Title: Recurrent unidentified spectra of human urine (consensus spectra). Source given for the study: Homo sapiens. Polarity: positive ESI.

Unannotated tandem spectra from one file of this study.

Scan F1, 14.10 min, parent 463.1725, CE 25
182.0969|100.0

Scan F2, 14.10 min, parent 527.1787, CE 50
116.9634|12.9 / 148.9894|5.1 / 160.9895|15.0 / 179.0003|32.3 / 193.0159|11.7 / 205.0159|78.6 / 219.0316|17.6 / 222.0185|10.5 / 248.0344|15.1 / 249.0421|100.0 / 263.0580|16.8 / 275.0575|20.5 / 277.0742|4.1 / 293.0681|57.3 / 307.0835|10.2 / 319.0837|9.8 / 337.0946|47.6 / 351.1103|9.8 / 381.1203|53.6 / 395.1369|8.2 / 425.1468|43.1 / 469.1734|25.7

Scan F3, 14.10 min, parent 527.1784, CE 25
379.1427|0.9 / 409.1112|1.4 / 425.1466|2.8 / 439.1217|2.4 / 469.1732|6.2 / 483.1894|1.3 / 527.1786|100.0

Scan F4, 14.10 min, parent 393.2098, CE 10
352.0847|1.2 / 393.2099|100.0

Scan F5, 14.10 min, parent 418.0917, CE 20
336.1187|4.6 / 338.1341|27.3 / 377.0895|1.4 / 418.0907|100.0

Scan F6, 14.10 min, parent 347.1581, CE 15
204.0632|2.6 / 347.1578|100.0

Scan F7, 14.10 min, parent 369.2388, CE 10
169.1338|3.4 / 369.2386|100.0

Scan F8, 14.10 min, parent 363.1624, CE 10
178.2291|0.7 / 322.0063|2.0 / 339.9185|1.0 / 345.1123|0.6 / 363.1624|100.0

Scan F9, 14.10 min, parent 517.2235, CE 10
517.2231|100.0

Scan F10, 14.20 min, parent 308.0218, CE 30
88.0392|4.9 / 149.1071|10.5 / 163.1224|5.8 / 180.9945|47.1 / 199.0048|11.3 / 223.0051|73.7 / 224.7643|4.0 / 237.9079|4.0 / 248.9836|6.2 / 261.8792|4.9 / 266.9949|42.9 / 285.0054|100.0 / 290.1745|4.1 / 303.0164|10.4

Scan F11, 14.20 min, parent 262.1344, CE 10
58.0620|0.5 / 74.0602|0.6 / 178.2250|0.5 / 214.7624|0.6 / 238.8716|1.2 / 238.9451|1.2 / 239.0219|0.6 / 239.0356|0.7 / 239.0591|1.0 / 239.0956|0.8 / 253.8996|0.6 / 256.8820|1.5 / 256.8956|0.8 / 257.0691|0.6 / 262.1339|100.0

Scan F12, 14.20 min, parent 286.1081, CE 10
114.9337|1.1 / 186.0023|1.3 / 220.1486|1.9 / 248.8617|1.9 / 262.8517|3.2 / 262.9274|2.9 / 269.0999|3.7 / 280.9051|3.0 / 286.1082|100.0
